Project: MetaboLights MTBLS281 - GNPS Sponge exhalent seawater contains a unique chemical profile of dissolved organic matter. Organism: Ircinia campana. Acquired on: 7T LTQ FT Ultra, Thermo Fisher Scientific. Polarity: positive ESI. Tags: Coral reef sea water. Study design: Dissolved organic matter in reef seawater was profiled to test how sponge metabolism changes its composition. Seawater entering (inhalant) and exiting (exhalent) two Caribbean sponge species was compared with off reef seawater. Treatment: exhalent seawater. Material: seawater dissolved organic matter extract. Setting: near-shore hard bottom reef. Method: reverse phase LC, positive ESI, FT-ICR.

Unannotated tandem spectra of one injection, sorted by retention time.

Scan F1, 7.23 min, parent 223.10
88.0026  7
98.0397  14
116.0963  34
117.0591  3
129.9959  45
131.0132  3
144.0142  14
146.9433  2
148.0369  22
149.0170  2
162.0419  2
204.0173  100
205.0970  13

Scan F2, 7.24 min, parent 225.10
87.9271  5
97.9575  14
99.1137  3
116.0008  33
117.0133  7
129.8986  21
130.9494  5
131.9445  22
133.0048  4
143.9476  7
145.9754  7
146.9486  2
148.0049  8
148.9345  5
150.0029  13
150.9648  3
164.0195  4
204.0662  2
206.0145  100
207.0789  36

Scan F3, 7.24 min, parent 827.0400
424.1741  5
568.1304  5
598.3840  6
615.7246  4
650.2932  8
720.2493  10
753.1480  9
755.8701  10
757.3085  5
765.3921  12
777.4636  6
782.0507  14
783.3085  19
790.4681  14
791.1365  10
792.6465  5
795.2852  11
807.6204  11
808.4056  100
809.3088  61
810.3495  13
817.7232  6

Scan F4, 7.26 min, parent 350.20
260.1850  4
276.2452  3
286.1169  3
288.1200  7
289.1017  3
290.1304  7
291.0666  3
292.0807  2
304.1775  12
305.0976  4
306.1481  13
314.1341  6
315.1549  4
331.2133  7
332.1341  100
333.0831  17

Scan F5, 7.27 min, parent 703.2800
461.1436  5
499.3122  4
505.1228  9
514.3906  5
555.2742  5
605.7817  6
621.2648  7
623.2039  66
641.1959  15
641.9747  6
649.0915  9
650.1726  4
657.0249  5
659.2739  17
666.8710  5
668.2056  6
675.5876  4
685.0262  100
685.5365  49
686.3165  11
690.6848  11
693.9063  5

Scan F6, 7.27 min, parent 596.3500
451.2245  3
514.3400  4
515.1835  5
516.1446  5
520.2764  4
520.9398  4
525.2148  4
532.3557  4
534.2625  13
536.3007  5
542.0121  6
543.1014  6
550.2559  4
551.1942  6
552.2530  20
553.3331  10
560.1602  20
561.1246  10
564.1659  6
565.1672  5
578.1317  100
579.0684  58

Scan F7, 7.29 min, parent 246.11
186.1777  2
200.0919  5
202.0481  11
204.1474  2
218.0040  2
228.0909  100
229.1250  4

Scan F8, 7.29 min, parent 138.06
57.8912  14
81.9080  18
83.1154  3
83.9105  5
92.9525  2
95.9083  100
96.9562  20
97.8939  5
109.0460  8
109.8561  42
110.9439  22
114.0329  3
120.0293  43
121.0513  28
122.9812  9
124.1605  8

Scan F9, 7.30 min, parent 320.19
176.0991  40
190.1427  5
201.0744  8
230.1516  7
232.0640  4
235.0850  3
244.1975  3
246.0039  5
256.1479  4
258.0780  10
260.0665  10
262.1900  4
274.0532  16
274.9790  4
276.1283  23
284.1364  13
284.9023  4
288.0613  4
292.0533  7
297.9876  3
302.1133  100
303.0775  19

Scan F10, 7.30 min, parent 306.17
206.0022  4
216.0830  4
218.1006  6
219.1317  3
232.1971  6
233.0354  5
234.2860  4
244.0875  8
246.0472  8
247.0660  6
259.1003  5
260.0739  21
261.1661  6
262.1127  18
263.1097  5
270.1334  12
274.0455  5
275.1834  4
278.0689  8
287.1323  15
288.1018  100
289.1237  20

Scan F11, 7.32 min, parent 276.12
172.0270  11
188.1232  3
189.1437  3
202.1178  5
204.1339  4
215.9715  14
217.9590  5
230.0496  13
232.0238  20
233.1127  7
234.1302  21
240.1095  5
241.0677  3
243.9845  5
245.2728  4
246.2114  3
247.1952  4
247.9862  5
257.0974  9
258.1320  100
259.1727  10
266.7694  4

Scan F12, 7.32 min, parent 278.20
156.0366  7
174.0659  100
218.0030  3
232.0922  3
234.0805  3
236.0701  25
260.1328  19
261.0938  2

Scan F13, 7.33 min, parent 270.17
192.0966  60
193.1297  3
196.0329  5
202.2020  2
206.1300  7
208.1063  6
210.0223  85
212.0877  2
213.8965  2
223.1153  2
224.0419  26
226.1685  7
227.0072  3
228.0981  4
234.1620  100
235.0834  4
238.1533  26
242.1631  5
247.0919  3
252.0932  86
253.1474  10
260.9610  6

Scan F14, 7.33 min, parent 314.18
214.0870  2
216.0785  2
236.2496  3
240.2144  5
250.1204  3
252.2146  5
254.0623  6
255.0479  3
268.1066  18
268.9958  5
270.1073  14
272.2736  3
278.1051  11
279.0397  4
282.2458  3
284.1705  5
286.1674  10
296.1469  100
297.0777  60
305.1945  5

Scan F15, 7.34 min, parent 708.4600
478.2498  5
568.1683  6
584.2725  4
606.2573  4
608.6435  3
627.1484  5
628.2602  4
629.2571  6
636.2645  3
646.0974  6
648.2068  4
654.5546  7
655.2139  4
655.7249  3
664.2282  20
672.0410  10
672.8504  15
676.2163  7
690.1174  100
691.1211  50
692.2587  3
698.7740  6

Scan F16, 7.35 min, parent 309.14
236.1505  2
244.2212  3
245.1409  4
247.1767  7
248.1636  4
249.0339  3
250.1546  5
259.1445  3
262.1003  5
263.1926  11
264.1678  6
265.1364  100
272.2467  3
273.1114  7
277.2339  4
279.1429  2
280.1358  2
281.1145  4
290.2379  26
291.1339  65
292.1341  10

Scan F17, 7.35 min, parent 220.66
122.0616  5
150.0158  6
157.0535  4
160.1022  14
162.0815  6
163.0893  10
164.1141  13
174.1375  10
175.0462  19
176.0441  12
176.9446  15
178.0672  10
179.0623  9
185.1014  4
187.1841  5
191.1921  6
192.0664  10
193.1378  13
202.0380  100
203.0884  93
204.0351  18
205.0856  9

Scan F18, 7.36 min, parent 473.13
400.1382  3
401.2885  4
410.1123  5
411.0067  9
412.0943  8
412.9268  3
413.9935  4
419.1817  5
426.2238  6
426.9658  10
428.2287  11
429.1095  14
430.1952  5
436.1651  11
437.1361  18
438.0880  9
440.2231  3
441.1949  3
454.1286  67
455.1287  100
456.1441  31
463.8853  8

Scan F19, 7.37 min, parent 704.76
542.2228  6
607.2227  3
624.2303  6
628.3532  3
642.0782  7
643.3582  6
644.2946  5
645.3382  7
650.1451  5
650.9595  7
658.0970  4
658.7409  6
660.2687  12
661.0661  11
664.9334  5
668.0557  12
668.9247  25
672.3917  3
686.2726  100
687.1572  52
688.6664  5
695.3535  4

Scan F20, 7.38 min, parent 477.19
388.2495  4
396.1824  4
402.2096  4
413.0964  5
414.0813  7
415.1551  7
416.1499  6
417.2202  8
418.2759  6
430.1440  5
431.2366  11
432.2965  13
433.3154  14
434.1671  4
440.2086  7
441.0685  17
442.0492  7
445.1235  5
446.1381  4
458.1367  49
459.1107  100
460.0344  32

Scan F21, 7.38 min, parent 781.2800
279.9569  4
371.9742  5
385.4447  4
473.2482  7
582.2802  4
591.1055  6
668.4683  4
673.5186  4
699.1205  6
701.1207  18
712.4803  4
716.0081  4
716.9804  5
719.1104  9
737.3201  27
738.1992  6
744.9775  30
749.1263  7
763.1066  100
764.1323  11
764.6411  9
772.3634  5

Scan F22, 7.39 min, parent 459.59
370.2880  4
377.0758  3
379.1783  6
380.2466  4
386.2206  3
397.2018  6
398.1043  9
400.3007  3
413.2175  6
414.2274  8
415.1681  16
416.1328  20
423.0863  23
424.1904  16
425.0242  6
427.1179  4
428.0525  5
432.1730  3
441.1015  100
442.1060  84
443.0427  6
449.9442  6

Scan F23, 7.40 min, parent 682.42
339.2021  4
341.2771  4
478.2812  3
594.4513  4
602.1277  6
608.4771  4
611.2450  3
618.3774  4
620.3614  3
621.0981  4
622.3797  3
628.2564  8
629.9033  3
637.3088  5
638.2882  18
646.0712  14
647.0527  7
649.8915  6
652.0308  5
664.0944  100
665.1343  38
672.5818  3

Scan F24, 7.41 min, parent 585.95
486.9496  3
494.9983  4
506.0106  3
522.2463  9
523.2983  11
524.1950  7
531.1130  3
533.0020  6
536.6403  4
539.0840  5
540.0888  10
541.2447  33
542.2173  20
548.8882  6
549.5040  8
550.1489  14
550.9332  16
553.1462  7
554.0984  5
567.1978  100
568.1021  92
569.0878  13

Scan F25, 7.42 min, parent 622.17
541.2132  3
542.3915  4
546.6571  3
559.0916  5
560.1168  11
561.1112  5
568.6261  5
575.3087  5
576.8342  3
577.4000  18
578.3312  10
585.1155  6
585.9835  10
586.6534  4
587.1841  12
590.8143  4
591.5211  5
603.1993  25
604.0812  100
605.0125  14
612.5292  4
613.1640  5

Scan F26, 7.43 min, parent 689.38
400.6622  4
453.9402  3
583.1804  3
609.2429  5
610.2296  4
617.1736  4
625.9141  4
627.1884  8
634.6579  3
642.6544  3
644.4843  6
645.1252  14
645.8552  6
646.4147  3
653.0111  19
654.1302  15
659.5617  4
661.2275  6
664.2700  5
671.1443  100
671.9296  29
680.4208  3

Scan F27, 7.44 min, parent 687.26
455.2555  3
571.7504  5
575.1665  4
581.0605  3
605.3132  3
607.2436  4
623.1614  5
623.8743  7
625.1896  8
626.1000  3
634.1648  3
640.3153  4
641.0195  4
642.6263  5
643.1389  12
644.2692  9
650.5208  6
651.2029  31
668.3327  34
669.1044  100
670.1171  24
678.8700  3

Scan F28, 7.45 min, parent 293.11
146.9804  30
193.0376  5
204.9833  6
215.2163  4
216.1774  5
218.1991  4
230.0843  6
231.0767  4
232.1507  7
233.0791  7
246.1158  12
247.1203  17
248.2234  7
249.0758  14
250.1218  4
256.0209  5
257.1508  9
261.0535  9
265.0428  6
274.1786  59
275.0984  100
276.1311  12

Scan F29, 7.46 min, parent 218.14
167.9397  5
172.0599  6
174.0680  3
175.9752  4
183.0193  100
186.0805  4
190.1367  4
200.0889  22
200.9533  49

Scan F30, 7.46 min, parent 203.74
84.1186  3
125.9308  31
130.0329  13
133.1142  3
135.0651  5
138.0198  3
147.0254  8
148.0230  3
157.0713  4
158.0349  10
160.0444  7
161.0708  7
162.0304  15
168.0122  25
169.0318  3
171.0650  7
174.1354  2
174.9891  17
176.1131  12
184.9960  24
185.9399  100
187.1505  5

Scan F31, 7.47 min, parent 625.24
508.3993  3
523.1769  3
536.2367  3
545.1743  5
555.1698  4
563.1628  12
564.1134  4
565.1070  4
565.9573  4
571.1670  4
571.6794  4
579.1841  4
580.0939  7
581.2108  14
582.4071  4
588.8865  8
590.2232  6
593.2330  9
601.3892  3
606.4821  15
607.1307  100
608.1224  27

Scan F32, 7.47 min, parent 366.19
262.2001  3
276.0719  3
279.1149  2
302.0460  5
303.1449  4
304.1636  6
305.2339  5
306.1547  9
307.2349  2
320.1154  14
321.0982  8
322.1179  15
323.1440  3
330.3286  12
331.2497  4
333.9745  5
338.2751  5
347.2013  15
348.1438  100
349.0903  24
356.8406  2
357.7920  2

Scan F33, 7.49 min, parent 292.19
133.0105  4
160.9748  4
173.0441  7
186.9767  6
193.0514  9
197.1214  5
215.0953  13
218.1255  4
229.1816  8
230.1043  6
232.2074  7
233.1674  8
246.0179  14
247.1891  10
248.1069  19
250.1446  4
256.0904  8
257.1173  13
264.2206  5
273.2549  6
274.0998  100
275.1134  18

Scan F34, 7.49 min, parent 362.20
271.0266  4
272.1241  4
274.1698  3
288.1167  4
290.2826  3
298.1485  5
299.2365  3
300.1399  8
302.1232  9
303.1942  4
316.0752  22
317.1527  10
318.1301  39
319.1119  7
326.1631  10
327.0776  6
330.1560  4
334.1265  7
343.1631  16
344.1516  100
345.1103  38
353.0981  4

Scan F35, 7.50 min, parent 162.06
118.8635  37
119.8818  100
144.1264  2

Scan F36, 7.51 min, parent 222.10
72.8919  2
87.9091  17
97.9759  10
101.9026  2
116.0121  29
130.0063  40
144.0222  9
146.9353  3
147.9528  64
161.9564  6
176.0338  3
179.9417  4
194.1816  2
203.1148  11
204.0413  100

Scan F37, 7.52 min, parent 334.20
176.0840  4
234.0184  7
236.1069  81
246.2463  4
254.1526  16
271.1088  4
272.1958  11
273.0511  4
274.0961  10
275.2308  4
276.1131  4
288.2101  25
289.2328  8
290.1972  27
291.1725  7
298.1790  8
299.0611  6
302.2415  5
304.1379  4
316.1260  100
317.0586  30
324.8682  5

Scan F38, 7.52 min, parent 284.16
156.0067  3
169.9988  7
222.0985  5
224.1015  5
225.2505  2
238.1238  4
239.2426  2
240.0896  18
248.0988  9
256.0948  2
265.0952  3
266.0728  100
267.2180  2

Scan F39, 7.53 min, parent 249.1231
188.0209  3
188.9719  3
190.2215  3
203.0466  17
204.0919  2
205.0974  8
207.1382  3
219.0539  2
221.0579  2
230.0347  4
231.0069  100
232.0244  6

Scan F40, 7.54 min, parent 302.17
162.1656  7
214.0829  4
216.2111  4
228.0229  6
230.0923  4
242.0726  15
243.1974  6
244.0663  5
246.1280  5
256.0293  14
257.0461  7
258.0703  20
259.1761  7
260.0774  5
266.1382  14
267.0367  5
270.0876  4
271.1640  6
274.0760  9
283.1235  6
284.1117  100
285.1078  28

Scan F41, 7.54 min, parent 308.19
178.0793  4
180.0405  3
194.0452  3
218.1677  3
234.2218  6
240.0063  6
244.1810  12
246.1397  13
247.0771  5
248.1607  19
249.2354  3
250.1990  3
262.1723  19
263.1097  5
264.1873  11
272.1053  12
272.9997  3
276.1041  7
280.1928  7
289.1114  9
290.1356  100
291.0596  22

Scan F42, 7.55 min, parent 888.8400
327.3247  8
346.0081  14
498.0612  12
503.3934  9
509.2802  10
561.1519  14
665.1537  9
700.1394  12
703.1129  8
742.2287  8
744.8119  8
821.5972  10
841.8651  10
844.0778  24
848.8458  13
852.0496  16
852.8797  31
866.4846  11
869.9540  100
870.7317  35
871.3411  43
873.0218  25

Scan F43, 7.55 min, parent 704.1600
221.0934  3
292.9825  3
359.7304  5
604.8176  3
615.1926  4
624.1224  5
631.9802  3
642.1028  5
650.8099  3
659.1350  8
660.0699  20
667.0054  4
667.5294  3
668.2032  8
668.8929  10
673.0912  5
674.1254  5
685.1976  19
686.1891  100
687.2057  9
694.7397  8
695.2753  4

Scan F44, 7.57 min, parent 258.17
102.8726  2
111.9597  7
154.0033  100
212.0980  7
214.1029  3
215.9450  16
222.0695  2
230.0552  4
239.1805  4
240.1536  29
241.1679  4

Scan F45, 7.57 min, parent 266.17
178.0910  100
204.1803  4
206.1257  4
207.0464  2
220.1029  12
222.1246  6
230.0901  4
234.1003  4
238.1750  2
248.0980  56
249.2143  6

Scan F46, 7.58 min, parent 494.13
379.1880  2
396.1612  2
412.2131  2
430.2885  4
432.1941  9
433.3661  5
434.1890  4
440.1179  3
448.1020  6
449.1967  4
450.1019  15
458.1871  12
459.0262  11
462.1350  7
463.6631  3
466.1243  2
472.0571  2
475.2773  12
476.1685  100
477.1560  16
484.5869  4
485.4244  6

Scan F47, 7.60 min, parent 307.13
205.1850  7
218.1440  4
220.0900  5
232.1229  4
233.0887  5
244.1311  4
245.1172  13
246.0792  10
247.1176  16
248.1970  9
260.1202  13
261.0794  19
262.1254  12
263.0730  22
271.0848  7
275.1109  5
278.1733  6
279.0223  6
288.1342  65
289.1748  100
290.1279  20
297.9467  6

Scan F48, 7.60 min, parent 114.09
57.9081  3
67.9186  10
84.0085  5
84.9581  10
85.9628  8
95.9636  100
96.9519  38

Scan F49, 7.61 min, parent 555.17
296.2935  3
339.3956  5
473.2827  4
491.0968  4
492.2371  8
493.2264  5
494.1334  4
508.3070  3
509.0593  4
510.1840  14
511.0875  14
512.3372  4
518.1258  7
519.0304  10
520.1165  8
523.1609  7
524.0016  3
536.1674  29
537.1010  100
538.0742  26
545.6074  5
546.1606  5

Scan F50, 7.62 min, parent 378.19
259.1430  41
260.3253  13
272.1898  9
288.1056  7
290.3517  7
316.1454  22
317.2003  6
318.0984  8
319.1471  4
331.3326  6
332.1536  14
333.1119  11
334.1664  32
335.2311  6
342.1680  10
343.0235  9
346.1960  4
350.2129  4
359.1821  27
360.1292  100
361.1485  38
369.1439  4

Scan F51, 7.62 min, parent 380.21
163.0374  3
275.0551  4
276.0416  6
289.9813  8
316.1914  2
318.0819  7
320.2018  2
334.1091  14
336.0760  9
344.1381  5
362.0334  100
363.0375  10

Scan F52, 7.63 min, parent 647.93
524.2477  3
550.0494  4
568.1620  3
576.5006  3
585.1563  7
586.2571  5
586.9117  4
587.4149  3
594.1699  7
603.2872  22
604.1047  18
605.0291  3
610.9739  19
612.1480  17
613.0544  5
615.2383  6
615.9435  8
629.1176  76
630.1355  100
631.1587  14
638.2899  6
638.8752  5

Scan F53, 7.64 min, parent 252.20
157.0552  3
164.0732  6
178.0867  5
179.1651  2
189.0228  3
190.0458  4
192.1267  5
194.0975  3
203.0618  3
206.0488  11
206.9408  4
208.0202  4
210.0660  3
216.1906  4
217.0722  2
221.0585  3
224.0363  3
234.0558  100
235.0358  12

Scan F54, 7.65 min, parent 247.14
161.1600  4
174.0790  3
175.0577  3
186.0832  5
187.1391  4
188.2088  7
189.1301  3
190.0674  3
201.0154  12
202.0853  12
203.0507  19
204.0865  4
205.0479  7
206.0209  6
211.0089  4
215.0260  3
217.1998  3
219.0647  37
228.1643  7
229.1074  100
230.0871  18
232.1881  4

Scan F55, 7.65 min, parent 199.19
80.9092  9
83.0255  8
92.8660  6
97.9036  6
110.1101  6
110.9515  6
112.0916  7
114.0913  6
121.0471  6
122.1564  12
137.9718  6
139.1020  13
153.0240  25
154.0807  9
156.9338  12
158.0303  15
163.0017  21
167.0954  10
171.0677  19
181.0591  100
182.0048  20
184.0783  22

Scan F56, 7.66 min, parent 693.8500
402.1039  4
458.3341  7
475.1747  4
501.3449  5
605.2012  5
614.0485  5
627.9327  5
630.2205  4
631.2357  7
632.0543  4
644.9794  5
647.0550  6
649.0737  15
650.3407  15
653.2795  7
657.1556  26
658.1509  13
662.1942  5
663.3077  4
675.1206  89
676.0904  100
677.0201  6

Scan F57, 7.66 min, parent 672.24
453.1331  4
511.8682  4
566.9391  4
583.1565  4
590.8958  5
592.0966  6
601.1559  5
610.0778  8
625.9663  9
627.3047  6
628.2313  18
629.2164  4
630.4992  4
636.0884  17
637.0058  12
640.2051  5
644.1676  3
644.7433  4
653.3083  20
654.1024  100
655.1064  19
662.7007  6

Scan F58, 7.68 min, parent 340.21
164.0250  3
204.9740  3
222.1916  5
240.1515  3
250.1647  4
252.2096  4
262.2787  6
264.1419  51
276.1139  4
278.1989  7
279.2151  3
280.2111  7
282.1757  51
294.1285  9
296.1850  15
296.9890  4
304.1040  14
305.2217  4
308.1502  3
312.1130  4
322.1427  100
323.1642  14

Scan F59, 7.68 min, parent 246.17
151.9789  2
168.0766  3
172.0609  9
184.1936  3
186.1154  12
186.9787  11
188.1047  4
190.0646  5
200.0467  16
201.0207  5
202.1623  15
202.8931  4
204.1252  10
209.9697  3
214.1241  4
216.2716  4
218.1379  11
228.0490  100
229.1250  20
231.0458  7
237.0284  5
237.8491  2

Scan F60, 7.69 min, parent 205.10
119.1338  3
127.1087  8
135.0361  4
142.0428  4
143.0883  8
144.9515  12
145.9130  6
147.0434  4
149.0853  4
158.9426  66
160.0060  15
161.0846  19
161.9958  6
163.0323  19
163.9480  4
168.9917  6
175.0397  5
176.1711  7
177.0257  33
187.0355  100
188.1368  19
190.2368  4

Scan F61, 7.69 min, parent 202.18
99.9741  10
142.0888  100
184.0855  2

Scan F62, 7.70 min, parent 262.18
145.9536  33
161.0412  29
162.0061  16
168.1316  13
176.1517  5
188.0448  6
192.0685  6
194.0314  5
202.1247  7
204.0101  6
206.0394  7
216.1029  35
217.1175  12
218.1886  24
219.0563  9
220.1601  19
226.2405  6
232.0763  5
234.1382  11
244.0567  100
245.0574  31
253.7184  7

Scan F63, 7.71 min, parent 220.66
150.0436  5
151.0578  5
159.8961  7
161.8922  9
163.1236  6
163.9884  9
174.0341  9
175.0138  11
176.1160  13
177.1068  23
177.9509  19
179.0952  11
184.9934  6
187.0185  5
187.9574  5
191.2083  5
192.0322  9
193.0540  14
202.0867  100
202.9965  87
204.0042  8
205.0760  9
